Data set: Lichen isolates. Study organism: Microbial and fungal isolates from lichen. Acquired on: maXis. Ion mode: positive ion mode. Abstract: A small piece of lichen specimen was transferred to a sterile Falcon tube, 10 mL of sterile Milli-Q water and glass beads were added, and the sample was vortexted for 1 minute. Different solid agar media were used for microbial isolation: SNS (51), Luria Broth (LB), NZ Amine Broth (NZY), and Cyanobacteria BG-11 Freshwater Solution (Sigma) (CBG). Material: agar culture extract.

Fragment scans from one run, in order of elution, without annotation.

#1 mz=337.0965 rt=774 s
Vs [over 70%]: 64.0497, 236.1181, 277.1372, 286.1490, 291.8810, 311.1534, 312.9642, 317.1967, 335.1249, 335.2197

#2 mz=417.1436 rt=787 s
M [10 to 30%]: 247.1157, 283.2538, 316.7180, 345.2158, 398.3543
S [30 to 70%]: 133.0619, 297.2644, 380.2319, 410.2119
Vs [over 70%]: 119.0861

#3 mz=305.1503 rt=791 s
M [10 to 30%]: 158.9609, 200.1216, 241.1204, 241.1575, 243.1584, 260.2425, 265.9081, 284.8073
S [30 to 70%]: 286.9207
Vs [over 70%]: 303.1396

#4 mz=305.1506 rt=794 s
S [30 to 70%]: 97.8849
Vs [over 70%]: 103.0052, 235.9011, 244.7594, 257.0543, 261.0877, 284.9148, 302.9125, 303.1393, 303.1758

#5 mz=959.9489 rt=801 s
W [up to 10%]: 386.9837, 682.4111, 857.7982, 875.2402, 893.6371, 909.1800
M [10 to 30%]: 366.9064, 863.0878, 906.8948
Vs [over 70%]: 959.9568

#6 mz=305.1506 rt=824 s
S [30 to 70%]: 184.0536, 190.9542, 238.9034
Vs [over 70%]: 159.0111, 192.8760, 235.9591, 263.9093, 285.8765, 289.1501, 298.8833

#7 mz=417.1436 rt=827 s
Vs [over 70%]: 133.0632, 158.9609, 245.7226, 280.9008, 308.7252, 308.9806, 309.8734, 335.7739, 370.4536, 397.2909

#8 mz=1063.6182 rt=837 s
S [30 to 70%]: 90.9791, 97.0322, 894.4657, 940.1443
Vs [over 70%]: 318.9610, 401.2883, 502.3586, 714.6517, 769.6346, 971.6443

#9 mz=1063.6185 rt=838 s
S [30 to 70%]: 119.0037, 571.2755, 680.3915, 929.1130, 951.6349, 969.8714
Vs [over 70%]: 402.2997, 430.9058, 922.8988, 978.2015

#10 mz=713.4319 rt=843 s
W [up to 10%]: 549.8110, 598.9517, 613.7578
M [10 to 30%]: 145.0529, 226.9659, 327.2575, 365.1415, 383.2806, 709.5047
Vs [over 70%]: 713.4373

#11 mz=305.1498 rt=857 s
S [30 to 70%]: 149.0232, 202.8677, 261.1358, 290.1832, 303.1931
Vs [over 70%]: 135.1295, 183.9402, 244.8839, 257.1148, 287.8890

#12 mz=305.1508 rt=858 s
S [30 to 70%]: 45.0099, 79.9091, 162.9201, 198.9520, 229.8719, 235.9075, 266.8698, 277.8967, 299.9270
Vs [over 70%]: 149.0249

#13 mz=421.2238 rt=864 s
M [10 to 30%]: 152.1740, 261.3288, 337.1319, 350.7670, 374.0132, 383.8464, 419.2224
S [30 to 70%]: 146.9801, 321.1383
Vs [over 70%]: 419.1833

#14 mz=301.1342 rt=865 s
M [10 to 30%]: 118.9385, 226.9435, 240.7652, 242.0269, 243.1429, 244.9962, 253.2487, 253.9460, 299.0555
Vs [over 70%]: 299.1632

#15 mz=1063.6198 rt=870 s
S [30 to 70%]: 378.9168, 384.2869, 441.8105
Vs [over 70%]: 284.9346, 402.2849, 418.9983, 820.9357, 912.8630, 992.2063, 1017.7350

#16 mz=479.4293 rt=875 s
W [up to 10%]: 391.2757, 419.2514, 441.2757, 457.9370, 477.4198
M [10 to 30%]: 125.1040, 321.3228, 462.4294
S [30 to 70%]: 461.4255
Vs [over 70%]: 479.4352

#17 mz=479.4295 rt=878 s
W [up to 10%]: 411.9877, 423.3796, 438.7118, 446.7905, 477.1082
M [10 to 30%]: 235.7877, 321.3227, 421.3625, 461.4275
Vs [over 70%]: 479.4356

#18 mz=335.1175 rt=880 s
Vs [over 70%]: 145.1009, 152.0341, 161.0631, 213.0536, 295.1990, 297.1755, 303.3213, 308.1483, 314.8120, 333.1965

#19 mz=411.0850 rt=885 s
S [30 to 70%]: 223.1799, 244.0347, 265.9765, 307.8344, 409.2419
Vs [over 70%]: 226.9452, 267.1204, 384.0927, 384.3502, 409.1856

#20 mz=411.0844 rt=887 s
Vs [over 70%]: 155.0207, 189.0119, 203.8840, 213.9844, 278.1622, 314.9146, 354.1789, 380.9237, 393.9142, 405.0368

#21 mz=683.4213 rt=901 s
W [up to 10%]: 65.0492, 362.9073, 369.2681, 369.3168, 555.3512, 581.7749, 621.1573, 657.6628, 667.3762
Vs [over 70%]: 683.4297

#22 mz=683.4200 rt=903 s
Vs [over 70%]: 259.1648, 377.9539, 387.9913, 523.1531, 570.8710, 603.2416, 605.5757, 618.6447, 668.4512, 681.4092

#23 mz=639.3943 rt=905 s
W [up to 10%]: 135.0023, 226.2530, 226.9391, 227.1310, 250.7810, 287.1375, 429.7537, 480.1526, 553.3135
Vs [over 70%]: 639.4017

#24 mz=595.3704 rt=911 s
W [up to 10%]: 121.8802, 126.0687, 233.0906, 271.1523, 272.1529, 273.1224, 298.3086, 483.8618, 593.5468
Vs [over 70%]: 595.3770

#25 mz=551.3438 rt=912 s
S [30 to 70%]: 155.0603, 264.9288, 298.9212, 324.1828, 426.2329, 504.9047, 505.0210, 510.4864, 519.3223
Vs [over 70%]: 465.2394

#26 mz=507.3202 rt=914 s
W [up to 10%]: 155.0707, 156.0732, 186.0844, 190.8250, 227.1254, 247.1130, 304.2060, 421.2207, 435.1052
Vs [over 70%]: 507.3269

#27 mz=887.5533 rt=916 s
S [30 to 70%]: 226.9510, 879.7700
Vs [over 70%]: 353.8343, 420.8587, 437.1961, 474.8985, 641.6672, 822.2661, 823.8250

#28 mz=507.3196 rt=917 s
W [up to 10%]: 127.0361, 134.8335, 171.0591, 243.1198, 271.8217, 276.2136, 381.1895, 421.2220, 421.7615
Vs [over 70%]: 507.3271

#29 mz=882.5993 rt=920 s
S [30 to 70%]: 128.9568, 226.2558, 278.8894, 349.9994, 369.2472, 374.8875, 582.7926, 703.5244, 799.0034
Vs [over 70%]: 387.2725

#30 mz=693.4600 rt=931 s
S [30 to 70%]: 109.1006, 244.2275, 379.9185, 388.2975, 415.2552, 556.8958, 630.4337
Vs [over 70%]: 276.1444, 294.1061, 551.5027

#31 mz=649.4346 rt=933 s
Vs [over 70%]: 129.9898, 206.1356, 252.8722, 329.0898, 382.2110, 396.3156, 515.8227, 529.1802, 529.9818, 632.6447

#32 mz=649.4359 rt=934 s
W [up to 10%]: 226.9511, 243.9413, 280.2376, 357.1331, 372.1836, 462.9128, 550.3719, 645.6265, 647.4130
Vs [over 70%]: 649.4426

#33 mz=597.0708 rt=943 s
S [30 to 70%]: 217.0848, 275.8964, 294.8951, 382.1057, 555.6329
Vs [over 70%]: 185.8945, 226.9422, 313.2744, 563.3350, 595.3660

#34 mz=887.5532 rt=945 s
M [10 to 30%]: 389.2863, 450.9152, 512.8476, 605.0764, 704.5339, 817.0637, 880.8273
S [30 to 70%]: 325.0634, 387.2716
Vs [over 70%]: 388.2780

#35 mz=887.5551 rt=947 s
S [30 to 70%]: 227.9508, 235.1071, 312.9997, 430.9141, 634.9042, 643.8677, 822.0782
Vs [over 70%]: 226.9469, 725.5167, 793.0406

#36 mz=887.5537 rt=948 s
Vs [over 70%]: 209.9939, 225.2153, 236.0784, 333.9637, 403.2082, 446.1602, 571.3419, 794.5543, 816.7335, 828.3386

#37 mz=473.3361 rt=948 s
S [30 to 70%]: 340.2162
Vs [over 70%]: 125.1008, 193.1305, 195.9845, 270.7760, 315.8831, 356.0504, 403.2522, 409.0806, 458.2480

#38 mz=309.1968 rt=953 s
S [30 to 70%]: 59.9472, 130.0758, 131.0766, 221.1483, 239.1633, 259.9599, 286.8801, 297.1823, 307.2462
Vs [over 70%]: 307.1615

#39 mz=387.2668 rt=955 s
W [up to 10%]: 123.1162, 145.0482, 213.8155, 336.4124, 345.6527, 371.3313, 371.6881, 385.0134
M [10 to 30%]: 369.2636
Vs [over 70%]: 385.2900

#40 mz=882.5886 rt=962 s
S [30 to 70%]: 111.1134, 183.1447, 294.9426, 387.8226, 413.2576, 562.3334, 611.4968, 642.3629, 685.5248
Vs [over 70%]: 387.2720

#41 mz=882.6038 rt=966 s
S [30 to 70%]: 151.1446, 170.0775, 225.2183, 226.9571, 337.1467, 387.1528, 663.2228, 844.3808
Vs [over 70%]: 387.2784, 388.2819

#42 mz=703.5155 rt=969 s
M [10 to 30%]: 137.1337, 145.0500, 147.0471, 158.9646, 226.9506, 317.2626, 369.2612, 370.2677, 388.2680
Vs [over 70%]: 387.2715

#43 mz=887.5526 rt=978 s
Vs [over 70%]: 158.9610, 189.0859, 265.9615, 362.9340, 387.2744, 398.0572, 506.9734, 727.0231, 756.9327, 793.7357

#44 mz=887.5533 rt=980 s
S [30 to 70%]: 109.8607, 175.1268, 298.2025, 370.2699, 376.1915, 433.2142, 469.3499, 619.1896, 726.4953
Vs [over 70%]: 226.9499

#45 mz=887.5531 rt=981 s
Vs [over 70%]: 217.1609, 388.2578, 491.3294, 557.7408, 645.8585, 681.5336, 703.1994, 751.4932, 829.2263, 877.2328

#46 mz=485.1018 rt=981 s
S [30 to 70%]: 346.8601, 482.7202
Vs [over 70%]: 240.1105, 296.1334, 344.6876, 375.0571, 461.2694, 475.9268, 482.8515, 483.3681

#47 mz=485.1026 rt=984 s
S [30 to 70%]: 373.3481, 461.9200
Vs [over 70%]: 173.0836, 226.9602, 236.2132, 265.9603, 452.8913, 462.7631, 482.2942, 483.2029

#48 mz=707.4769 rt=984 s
S [30 to 70%]: 146.0737, 208.2183, 254.9082, 317.2680, 335.2455, 387.2673, 559.2938
Vs [over 70%]: 369.2650, 383.2739, 401.2975

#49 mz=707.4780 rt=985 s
S [30 to 70%]: 145.0432, 173.0835, 217.8125, 387.2663, 565.3818, 566.5126, 629.5587, 665.3771, 705.4529
Vs [over 70%]: 369.2613

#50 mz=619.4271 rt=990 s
W [up to 10%]: 164.9487, 294.9429, 311.2462, 317.2148, 328.2092, 344.8838, 365.2925, 589.4431, 617.2596
Vs [over 70%]: 619.4348

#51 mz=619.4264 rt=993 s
S [30 to 70%]: 231.0775, 273.1787, 476.4178, 493.5115, 512.3833, 569.7492, 579.2619, 579.3002
Vs [over 70%]: 177.0601, 616.4889

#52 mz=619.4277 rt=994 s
Vs [over 70%]: 166.1216, 175.1424, 265.0975, 412.6877, 516.4736, 545.0756, 562.4330, 587.6323, 615.4685, 615.5844

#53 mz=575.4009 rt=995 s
Vs [over 70%]: 199.1236, 233.0760, 390.1786, 415.3934, 473.2566, 512.9879, 528.6768, 570.0325, 571.8804, 573.5761

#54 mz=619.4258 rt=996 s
S [30 to 70%]: 184.8892, 363.2756, 499.7308, 515.9946, 608.0132
Vs [over 70%]: 226.9513, 307.2062, 409.1616, 584.3516, 617.4213

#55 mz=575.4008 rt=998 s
Vs [over 70%]: 218.1240, 233.1425, 306.8934, 308.1972, 311.3255, 375.1110, 492.2210, 539.3281, 554.9615, 571.8745

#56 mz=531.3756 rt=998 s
Vs [over 70%]: 175.1346, 199.0586, 205.1477, 255.9767, 311.2587, 325.9626, 330.1299, 369.4236, 464.3137, 529.3625

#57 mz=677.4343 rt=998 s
W [up to 10%]: 257.2489, 413.2292, 614.8876
M [10 to 30%]: 242.9349, 268.9677, 318.8827, 341.1565, 366.8802, 455.3083
Vs [over 70%]: 677.4426

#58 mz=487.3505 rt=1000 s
W [up to 10%]: 82.9262, 128.9501, 145.0506, 314.2049, 367.2349, 419.2229, 435.2629, 444.3625, 485.3565
Vs [over 70%]: 487.3577

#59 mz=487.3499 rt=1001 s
Vs [over 70%]: 162.9431, 173.0574, 194.9660, 224.1950, 226.9515, 392.7380, 478.9193, 485.0961, 485.4007

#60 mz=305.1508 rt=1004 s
S [30 to 70%]: 139.0070, 228.0288, 284.8309
Vs [over 70%]: 146.8734, 149.0245, 259.1873, 290.9163, 296.1130, 303.1536

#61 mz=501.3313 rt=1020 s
W [up to 10%]: 217.1110, 227.9475, 232.1164, 259.9279, 498.9397, 499.2540
M [10 to 30%]: 158.9659, 226.9497, 362.9313
Vs [over 70%]: 501.3365

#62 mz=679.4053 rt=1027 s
M [10 to 30%]: 132.9909, 357.0540, 448.7959, 584.0334
S [30 to 70%]: 173.0783, 379.2369, 643.3978, 677.4861, 677.7772
Vs [over 70%]: 677.4409

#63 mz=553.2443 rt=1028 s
W [up to 10%]: 141.1695, 219.0568, 226.9539, 286.1086, 327.9420, 419.1769, 518.3156, 528.9870, 551.4083
Vs [over 70%]: 553.2524

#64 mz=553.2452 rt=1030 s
Vs [over 70%]: 158.9614, 472.9827, 480.1782, 512.9821, 523.2482, 528.4834, 532.3477, 533.3447, 537.4954, 551.6324

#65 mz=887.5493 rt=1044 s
S [30 to 70%]: 466.1648
Vs [over 70%]: 216.9149, 226.9493, 439.8724, 469.3287, 621.0834, 681.8411, 713.8280, 793.3156, 853.7480

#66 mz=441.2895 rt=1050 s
W [up to 10%]: 140.1451, 169.1314, 227.9717, 355.2735, 372.8095, 407.9702, 438.2762, 438.9041, 439.3607
Vs [over 70%]: 441.2956

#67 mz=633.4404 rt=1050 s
W [up to 10%]: 215.1389, 268.8601, 431.9019, 549.6854, 565.3158, 631.0380, 631.4480, 631.5114
M [10 to 30%]: 226.9490
Vs [over 70%]: 633.4491

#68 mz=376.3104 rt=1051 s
W [up to 10%]: 217.0789, 238.9496, 238.9865, 240.7312, 255.0892, 306.9617, 332.4015, 359.2990, 374.2213
Vs [over 70%]: 376.3144

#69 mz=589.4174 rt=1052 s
S [30 to 70%]: 96.0329, 171.0627, 174.0748, 297.8555, 443.8258, 495.8624, 518.7965, 531.0724, 551.3060
Vs [over 70%]: 173.0816

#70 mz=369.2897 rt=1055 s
Vs [over 70%]: 183.0611, 184.8915, 205.1562, 264.9805, 285.0020, 312.9218, 330.2383, 333.3127, 367.1584, 367.2919

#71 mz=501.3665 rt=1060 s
W [up to 10%]: 158.9599, 226.9483, 267.1398, 364.8932, 365.1594, 441.1589, 441.3013, 499.0410, 499.3929
Vs [over 70%]: 501.3729

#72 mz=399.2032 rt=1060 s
Vs [over 70%]: 84.8678, 184.8918, 208.2211, 217.1904, 227.9507, 251.8887, 333.9785, 381.3626, 394.9421, 397.2843

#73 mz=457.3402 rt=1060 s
S [30 to 70%]: 129.0519, 239.1497, 270.8744, 307.0560, 357.1557, 373.2710, 398.2320, 440.0100, 442.0665
Vs [over 70%]: 455.2867

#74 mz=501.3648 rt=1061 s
S [30 to 70%]: 158.9585, 170.9587, 224.1026, 226.9522, 227.9544, 247.1663, 462.2664, 478.1183
Vs [over 70%]: 441.2898, 499.3670

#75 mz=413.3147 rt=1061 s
W [up to 10%]: 119.9959, 153.1406, 181.0070, 277.0746, 333.3677, 371.1616, 371.4276, 372.1569, 380.2483
Vs [over 70%]: 413.3203

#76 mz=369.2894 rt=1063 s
W [up to 10%]: 131.0881, 153.0889, 161.0835, 181.0526, 196.9415, 209.1498, 308.9948, 326.1858, 331.1075
Vs [over 70%]: 369.2946

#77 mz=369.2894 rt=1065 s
S [30 to 70%]: 233.0850, 351.2932
Vs [over 70%]: 128.0883, 128.9525, 129.9898, 239.8244, 285.0125, 301.1383, 333.2660, 355.2396

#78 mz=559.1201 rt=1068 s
W [up to 10%]: 207.0423, 216.9177, 220.9346, 225.9208, 226.0585, 276.9254, 548.2493, 556.9942, 557.3934
Vs [over 70%]: 559.1269

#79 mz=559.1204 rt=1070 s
S [30 to 70%]: 237.0000, 333.1714, 448.1427, 465.2325, 490.7610, 501.3959, 515.7953, 538.4883
Vs [over 70%]: 556.3602, 557.3560

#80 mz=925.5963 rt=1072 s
W [up to 10%]: 282.8460, 397.1843, 441.3036, 677.9680, 678.7367, 924.0201
M [10 to 30%]: 789.9854, 923.0119, 925.6027
Vs [over 70%]: 922.0094

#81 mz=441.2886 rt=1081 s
S [30 to 70%]: 153.0717, 171.0004, 244.9216, 284.1664, 336.6574, 374.7763, 386.8887, 395.2073
Vs [over 70%]: 315.1458, 371.1625

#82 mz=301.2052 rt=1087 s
W [up to 10%]: 195.1159, 241.1265, 242.2467, 244.8839, 275.2451, 281.9425, 293.7679
M [10 to 30%]: 258.2490, 283.1737
Vs [over 70%]: 301.2096

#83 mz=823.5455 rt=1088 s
M [10 to 30%]: 220.1640, 236.1592, 409.3093, 442.3003
S [30 to 70%]: 221.1725, 266.1715, 362.3016
Vs [over 70%]: 250.1759, 408.3057, 441.2953

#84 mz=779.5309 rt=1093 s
W [up to 10%]: 83.9225, 113.0505, 244.1715, 281.0612, 361.3130, 365.1463, 419.3700, 465.2240
M [10 to 30%]: 441.3043
Vs [over 70%]: 779.5396

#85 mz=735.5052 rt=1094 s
S [30 to 70%]: 173.7994, 259.1299, 262.1343, 280.1646, 422.2979, 679.4217, 732.5397
Vs [over 70%]: 441.3015, 511.3393, 733.5510

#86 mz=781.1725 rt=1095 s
W [up to 10%]: 331.8759, 373.0945, 501.3160, 777.6132
M [10 to 30%]: 195.1469, 226.9592, 525.3687, 577.4697
Vs [over 70%]: 779.5448, 781.1833

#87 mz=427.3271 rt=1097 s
S [30 to 70%]: 212.0809, 217.1025, 330.1701, 362.0170, 380.1552, 385.3419
Vs [over 70%]: 287.0828, 317.2857, 368.2391, 425.3439

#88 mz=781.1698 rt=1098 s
Vs [over 70%]: 177.1609, 184.8863, 226.9605, 228.8200, 250.9734, 361.2901, 365.1403, 410.0313, 777.5611, 779.5079

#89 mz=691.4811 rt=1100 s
S [30 to 70%]: 95.0815, 123.1212, 204.9598, 264.1682, 265.1137, 475.4020, 654.4156, 673.6384
Vs [over 70%]: 551.5049, 689.3925

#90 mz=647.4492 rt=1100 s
S [30 to 70%]: 215.1741, 331.2161, 365.0795, 407.1427, 589.8491, 603.0561, 611.8518
Vs [over 70%]: 577.4838, 578.4902, 645.4914

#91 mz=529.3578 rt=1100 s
Vs [over 70%]: 129.9920, 134.9977, 167.0001, 171.0003, 216.9236, 250.1794, 297.2479, 457.2901, 479.8955, 512.5683

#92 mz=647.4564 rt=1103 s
M [10 to 30%]: 147.1195, 207.1797, 431.9557, 451.3125, 637.3386, 644.5237, 645.3683, 645.5402
S [30 to 70%]: 578.4807
Vs [over 70%]: 577.4768

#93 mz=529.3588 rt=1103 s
S [30 to 70%]: 139.0704, 174.0774, 193.1969, 526.2734
Vs [over 70%]: 212.2439, 279.2022, 364.2166, 442.2922, 471.0158, 481.3457

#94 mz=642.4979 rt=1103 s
M [10 to 30%]: 132.9863, 429.2957, 447.3760, 486.3087, 638.6709
S [30 to 70%]: 137.0638, 209.1152, 275.1661, 578.4733
Vs [over 70%]: 577.4734

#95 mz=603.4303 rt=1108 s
S [30 to 70%]: 243.1803, 332.9861, 469.3284, 472.4165, 520.0396, 569.3505, 601.4225, 601.5063
Vs [over 70%]: 600.4401, 601.5375

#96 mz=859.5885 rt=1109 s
W [up to 10%]: 347.2423, 443.2600, 578.4922, 615.4658
M [10 to 30%]: 152.8722, 211.1349, 417.3384, 441.7987
S [30 to 70%]: 442.3011
Vs [over 70%]: 441.2954

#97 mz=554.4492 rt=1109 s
S [30 to 70%]: 142.9298, 281.1713, 380.6869, 537.4321, 537.4690, 539.5135, 551.3613
Vs [over 70%]: 221.1270, 299.2551, 538.4163

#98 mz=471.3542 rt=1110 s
M [10 to 30%]: 130.0054, 213.2161, 241.1140, 258.2968, 328.9337, 350.9125, 445.5034
S [30 to 70%]: 430.2483, 469.3117
Vs [over 70%]: 469.3791

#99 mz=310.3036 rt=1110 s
S [30 to 70%]: 63.9700, 124.1563, 184.1749, 209.0803, 212.2011, 226.2120, 240.2345, 248.9527, 298.1333
Vs [over 70%]: 268.2984

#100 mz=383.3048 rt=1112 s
Vs [over 70%]: 100.1109, 139.0398, 198.2003, 210.1497, 210.7561, 220.1630, 276.0515, 280.2740, 284.8745, 365.1287

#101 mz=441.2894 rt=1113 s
S [30 to 70%]: 150.1334, 199.0055, 240.2468, 243.9476, 256.9652, 299.9376, 335.9202, 439.3743
Vs [over 70%]: 438.2250, 438.4180

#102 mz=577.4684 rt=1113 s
M [10 to 30%]: 149.0258, 240.1235, 269.1509
S [30 to 70%]: 193.2054, 209.0348, 385.2287, 465.7652, 493.7950, 574.4106
Vs [over 70%]: 575.4203

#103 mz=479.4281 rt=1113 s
S [30 to 70%]: 91.9844, 347.6654, 362.0966, 422.3604, 423.3727, 441.2971, 442.2917, 462.4265, 477.3010
Vs [over 70%]: 461.4272

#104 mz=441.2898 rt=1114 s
S [30 to 70%]: 125.1076, 231.0476, 293.1736, 439.3690
Vs [over 70%]: 201.1340, 302.0683, 383.3248, 389.1806, 389.7148, 439.2425

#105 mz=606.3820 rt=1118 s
M [10 to 30%]: 175.0809, 217.1052, 563.8590, 585.6072, 596.3780
S [30 to 70%]: 351.1557, 603.9194
Vs [over 70%]: 173.0791, 603.4056, 604.4082

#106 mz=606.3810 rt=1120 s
M [10 to 30%]: 307.2233, 386.2212, 557.9903, 585.4944, 595.4028, 603.8943
S [30 to 70%]: 173.0776, 603.9297, 604.4135
Vs [over 70%]: 603.4046

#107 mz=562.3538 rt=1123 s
S [30 to 70%]: 155.1794, 352.2190, 373.9332, 439.2255, 542.9309, 551.3795, 559.4196, 560.3751, 560.4147
Vs [over 70%]: 559.3775

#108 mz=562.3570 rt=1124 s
M [10 to 30%]: 133.0827, 276.1639, 417.2323, 514.4169, 527.3860, 559.1236, 559.8905
S [30 to 70%]: 559.3799
Vs [over 70%]: 559.4138, 560.3791

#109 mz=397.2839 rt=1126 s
Vs [over 70%]: 115.9683, 133.8416, 217.1875, 290.8858, 338.3283, 380.3103, 394.2936, 394.3213, 395.1715, 395.2159

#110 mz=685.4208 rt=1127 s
Vs [over 70%]: 129.9874, 219.1837, 253.1442, 264.1132, 323.2125, 323.9142, 325.2765, 329.8590, 440.9497, 670.7225

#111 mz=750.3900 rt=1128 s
W [up to 10%]: 212.2092
M [10 to 30%]: 51.9013, 360.7493, 421.2223, 455.3109, 693.3451, 712.3829
S [30 to 70%]: 710.3846, 711.3826
Vs [over 70%]: 709.3763

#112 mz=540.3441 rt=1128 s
W [up to 10%]: 405.3250, 520.2751, 529.3763, 530.8703, 537.4819, 537.8939, 538.2429, 538.3719
M [10 to 30%]: 529.8704
Vs [over 70%]: 540.3515

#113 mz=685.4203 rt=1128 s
S [30 to 70%]: 265.1015, 359.0536, 371.1012, 480.6933, 481.3612, 641.4703, 648.9883, 667.1032
Vs [over 70%]: 129.9854, 683.4160

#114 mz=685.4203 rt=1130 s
S [30 to 70%]: 239.0849, 515.3159, 612.4227, 624.9528
Vs [over 70%]: 129.9862, 486.3042, 577.4643, 577.5047, 616.4683, 683.6522

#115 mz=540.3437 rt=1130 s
S [30 to 70%]: 210.1122, 221.9979, 254.2442, 306.9861, 326.1245, 441.2997, 514.4940, 538.2753
Vs [over 70%]: 537.8877, 538.4874

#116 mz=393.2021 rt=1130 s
Vs [over 70%]: 132.9289, 149.1204, 167.0463, 213.0711, 277.1175, 330.9624, 349.1065, 389.2233, 391.2104, 391.2521

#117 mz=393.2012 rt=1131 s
W [up to 10%]: 82.0603, 164.1138, 193.0862, 196.0903, 335.1177, 373.3669, 374.7913, 390.3001, 391.2280
Vs [over 70%]: 393.2059

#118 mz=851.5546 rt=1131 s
S [30 to 70%]: 212.2439, 408.2315, 419.3084, 433.3663, 437.4309, 446.5469, 603.0117, 810.0123
Vs [over 70%]: 293.1406, 807.9894
